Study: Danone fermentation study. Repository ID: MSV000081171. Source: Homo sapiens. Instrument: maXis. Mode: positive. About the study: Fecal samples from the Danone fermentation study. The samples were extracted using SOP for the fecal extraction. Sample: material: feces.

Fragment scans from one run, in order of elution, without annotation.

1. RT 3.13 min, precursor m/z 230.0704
105.033|57
149.060|15
150.062|11
179.001|14
181.038|7
197.012|30
207.054|7
215.023|36
225.063|8
230.070|100

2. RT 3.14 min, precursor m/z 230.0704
105.034|61
106.037|7
149.059|19
150.063|11
163.027|8
179.004|12
181.039|8
197.012|29
215.023|33
230.071|100

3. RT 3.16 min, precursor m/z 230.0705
105.034|59
106.038|7
149.059|13
150.062|10
160.992|7
179.002|11
197.013|19
207.054|8
215.023|29
230.071|100

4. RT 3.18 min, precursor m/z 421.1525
105.033|11
149.060|100
201.077|4
211.096|54
212.101|11
217.075|4
229.074|24
233.080|7
247.087|38
421.151|37

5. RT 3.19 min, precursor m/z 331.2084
105.033|6
137.061|4
149.060|97
150.059|12
151.075|4
230.069|11
238.061|4
267.060|5
329.195|12
331.210|100

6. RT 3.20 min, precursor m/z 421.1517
105.036|17
149.060|100
150.062|14
211.097|71
212.103|12
229.075|19
230.073|11
233.081|18
247.085|57
421.154|91

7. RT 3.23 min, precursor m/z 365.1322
105.034|3
149.055|3
151.070|2
183.102|2
198.238|2
251.119|3
273.079|2
283.037|2
363.178|3
365.136|100

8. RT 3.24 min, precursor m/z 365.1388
120.133|2
151.045|2
160.057|2
172.073|2
251.092|3
251.116|6
285.065|2
334.075|2
363.178|3
365.137|100

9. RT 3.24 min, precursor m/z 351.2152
197.014|12
211.098|10
235.095|20
244.810|8
293.138|16
319.169|9
333.198|9
349.166|9
349.192|22
351.213|100

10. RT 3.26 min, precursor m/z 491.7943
89.060|100
133.085|47
149.060|28
166.090|36
177.113|61
188.105|32
263.097|26
483.281|62
483.790|33
490.130|28

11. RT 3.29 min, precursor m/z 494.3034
89.061|57
102.070|21
124.081|19
133.085|100
155.100|33
166.092|17
177.112|47
199.125|21
221.138|19
491.267|16

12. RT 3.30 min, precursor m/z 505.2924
89.060|100
133.086|87
144.077|19
166.092|45
177.113|50
188.102|19
199.124|21
210.120|23
221.141|30
232.134|24

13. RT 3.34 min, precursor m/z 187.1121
127.039|12
131.087|11
133.062|10
141.133|9
145.064|39
163.113|45
165.046|10
175.016|10
181.125|15
187.110|100

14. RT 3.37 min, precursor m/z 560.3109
133.084|8
166.087|5
188.104|4
232.133|5
337.102|8
549.321|8
549.815|4
557.313|4
558.319|8
560.311|100

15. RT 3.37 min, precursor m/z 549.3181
89.059|12
133.085|27
144.077|6
166.091|7
177.113|8
188.104|8
210.116|5
233.078|11
337.105|100
338.107|19

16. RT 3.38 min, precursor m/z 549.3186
89.060|8
133.087|10
144.076|4
166.091|5
177.111|8
188.102|3
233.080|13
337.104|100
338.107|23
339.108|4

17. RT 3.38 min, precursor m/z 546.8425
89.061|10
133.085|7
177.115|3
188.106|3
221.135|5
233.078|18
337.105|100
338.109|18
339.109|4
544.284|3

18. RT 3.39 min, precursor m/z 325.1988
193.033|17
251.120|17
251.161|100
252.160|24
256.945|22
307.227|16
309.219|16
323.136|17
323.180|47
325.199|93

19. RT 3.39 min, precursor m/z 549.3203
89.060|9
133.087|5
177.106|2
233.079|13
234.084|2
276.161|2
337.105|100
338.109|14
339.109|5

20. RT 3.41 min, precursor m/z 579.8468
89.059|61
133.086|100
177.114|70
188.103|34
209.078|32
337.109|77
366.137|37
571.330|57
571.832|30
579.851|64

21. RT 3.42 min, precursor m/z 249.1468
81.070|8
140.955|7
154.055|9
165.092|8
169.070|11
184.050|7
209.067|11
215.007|7
216.037|8
249.147|100

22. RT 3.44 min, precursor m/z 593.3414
89.060|100
133.087|50
166.092|43
177.112|31
210.116|39
345.183|50
346.182|30
468.251|42
591.327|25
593.335|100

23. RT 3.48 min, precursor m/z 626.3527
133.087|11
188.107|10
245.133|9
468.255|26
593.335|24
594.338|9
623.346|17
623.872|15
624.372|13
626.355|100

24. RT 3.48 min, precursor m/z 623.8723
89.062|59
166.090|45
337.109|58
344.168|58
365.139|41
468.245|79
593.332|100
615.848|51
622.026|80
623.877|94

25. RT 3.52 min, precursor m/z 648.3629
210.115|2
335.185|3
337.104|100
338.109|17
637.364|3
645.312|2
645.877|5
646.396|2
648.366|24

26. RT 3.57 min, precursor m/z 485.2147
123.068|11
195.054|11
275.131|21
282.984|12
316.238|14
352.015|12
361.066|11
409.061|13
483.254|11
485.211|100

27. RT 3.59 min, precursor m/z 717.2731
173.136|11
181.053|26
249.083|10
343.099|16
714.336|11
714.404|100
714.909|90
715.264|13
715.395|14
717.269|77

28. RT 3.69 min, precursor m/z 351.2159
101.061|1
209.086|2
253.089|1
289.996|1
291.121|4
291.285|1
334.735|2
349.159|8
349.199|16
351.213|100

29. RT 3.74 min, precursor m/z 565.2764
102.068|3
133.087|6
177.115|6
251.160|12
335.183|6
337.052|4
337.104|100
338.105|22
563.281|3
563.361|3

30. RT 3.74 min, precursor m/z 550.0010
102.067|4
133.085|9
177.113|4
199.128|6
221.139|3
233.078|17
337.042|4
337.105|100
338.109|18
547.329|8

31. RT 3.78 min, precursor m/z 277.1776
81.071|6
84.964|6
93.072|6
145.103|6
198.018|7
199.087|7
218.108|7
233.142|7
257.172|6
277.176|100

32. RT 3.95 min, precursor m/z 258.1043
105.033|34
160.991|10
163.076|34
164.080|22
179.000|32
197.012|46
197.083|12
206.087|15
215.024|68
258.103|100

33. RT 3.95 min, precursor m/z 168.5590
99.042|5
105.034|100
106.038|7
109.066|5
115.008|9
133.014|14
133.048|6
151.027|19
157.047|15
166.057|46

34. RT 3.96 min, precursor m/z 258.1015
105.033|23
160.990|13
163.076|19
164.078|16
179.001|18
197.013|34
197.085|36
206.090|13
215.023|49
258.102|100

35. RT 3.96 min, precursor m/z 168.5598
95.051|10
95.085|5
105.011|4
105.034|100
106.037|14
133.016|12
133.102|6
151.033|11
157.054|22
166.056|36

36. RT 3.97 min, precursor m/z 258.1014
105.034|20
163.076|17
164.079|18
179.002|20
197.012|37
197.083|29
206.090|13
215.022|55
240.132|8
258.101|100

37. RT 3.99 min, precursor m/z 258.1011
105.034|25
163.075|24
164.081|23
179.004|27
197.013|36
197.085|35
206.089|23
209.066|8
215.024|56
258.102|100

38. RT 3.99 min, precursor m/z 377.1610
105.033|4
179.001|4
197.012|9
197.083|5
215.020|7
258.102|100
259.101|4
295.084|9
313.097|4
375.217|4

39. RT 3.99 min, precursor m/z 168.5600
105.034|100
107.086|6
145.972|7
149.018|11
151.024|9
157.033|7
157.050|11
157.071|8
165.042|9
166.055|25

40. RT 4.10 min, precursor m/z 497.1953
117.069|4
175.113|8
259.094|14
261.110|100
262.111|11
377.155|7
437.179|13
438.185|5
495.225|3
497.196|29

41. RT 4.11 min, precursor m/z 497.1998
175.112|6
257.112|4
259.094|15
261.110|100
262.112|13
263.120|4
275.082|4
377.158|6
437.177|16
497.199|61

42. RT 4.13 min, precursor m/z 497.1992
117.066|3
125.084|3
258.997|3
259.094|100
260.099|9
261.110|90
262.113|9
377.154|3
437.176|7
497.200|40

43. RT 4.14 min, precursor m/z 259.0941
206.957|1
259.094|100

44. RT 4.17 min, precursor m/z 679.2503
165.089|4
285.057|4
337.104|45
338.106|8
363.184|4
365.136|100
366.138|22
367.154|4
571.556|3
647.891|5

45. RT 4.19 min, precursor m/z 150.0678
81.071|9
105.034|100
107.088|11
131.930|10
132.007|9

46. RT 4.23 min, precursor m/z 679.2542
171.104|3
247.077|3
335.221|3
337.106|37
338.107|12
363.217|3
365.136|100
366.140|15
367.205|4
471.193|3

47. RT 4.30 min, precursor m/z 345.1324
105.034|38
121.103|7
135.046|9
149.060|6
163.075|100
164.080|14
179.068|9
285.108|7
325.183|7
345.130|58

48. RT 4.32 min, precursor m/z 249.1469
105.015|10
133.063|8
197.013|17
201.032|8
201.053|8
215.018|13
225.919|7
236.033|9
241.103|8
249.146|100

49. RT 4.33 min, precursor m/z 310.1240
100.022|37
116.016|40
118.031|30
166.957|100
184.965|23
223.021|22
254.058|23
279.087|7
293.212|19
310.124|39

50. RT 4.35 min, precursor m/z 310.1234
100.021|43
116.017|27
118.031|29
166.957|100
184.967|9
198.000|6
223.019|22
254.060|24
279.084|8
310.125|19

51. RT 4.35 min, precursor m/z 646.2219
140.017|28
149.060|17
177.029|8
332.107|100
333.116|17
334.107|14
334.211|9
337.103|92
572.489|9
643.222|8

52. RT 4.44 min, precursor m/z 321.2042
136.087|8
151.094|6
203.138|6
261.127|9
290.154|6
297.991|7
310.018|7
319.149|25
319.195|10
321.204|100

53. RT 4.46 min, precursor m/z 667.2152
337.105|50
338.108|13
353.100|100
354.104|23
355.102|3

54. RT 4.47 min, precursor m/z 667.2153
337.105|58
338.103|11
353.100|100
354.104|16
355.107|3

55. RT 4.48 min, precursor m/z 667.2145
335.180|3
337.058|2
337.104|51
338.106|10
353.100|100
354.103|25

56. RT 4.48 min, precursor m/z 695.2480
192.108|8
302.202|8
337.107|21
353.101|58
353.224|9
354.095|13
363.220|8
365.135|100
366.140|23
693.419|8

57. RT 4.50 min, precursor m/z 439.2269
80.064|9
249.152|10
291.071|8
334.092|16
351.198|8
359.069|8
379.174|10
403.289|8
415.195|9
439.231|100

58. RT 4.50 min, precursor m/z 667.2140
335.230|4
337.108|65
337.197|4
338.104|13
351.220|4
353.101|100
353.150|4
354.106|23
355.104|5
566.241|5

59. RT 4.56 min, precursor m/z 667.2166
169.101|5
227.143|7
335.222|12
336.227|4
337.104|100
338.106|19
353.100|93
354.104|21
609.253|7
610.251|4

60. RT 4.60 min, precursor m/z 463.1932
111.044|5
189.081|5
271.131|5
352.261|6
371.202|5
430.044|5
447.319|6
460.272|5
461.225|8
463.193|100
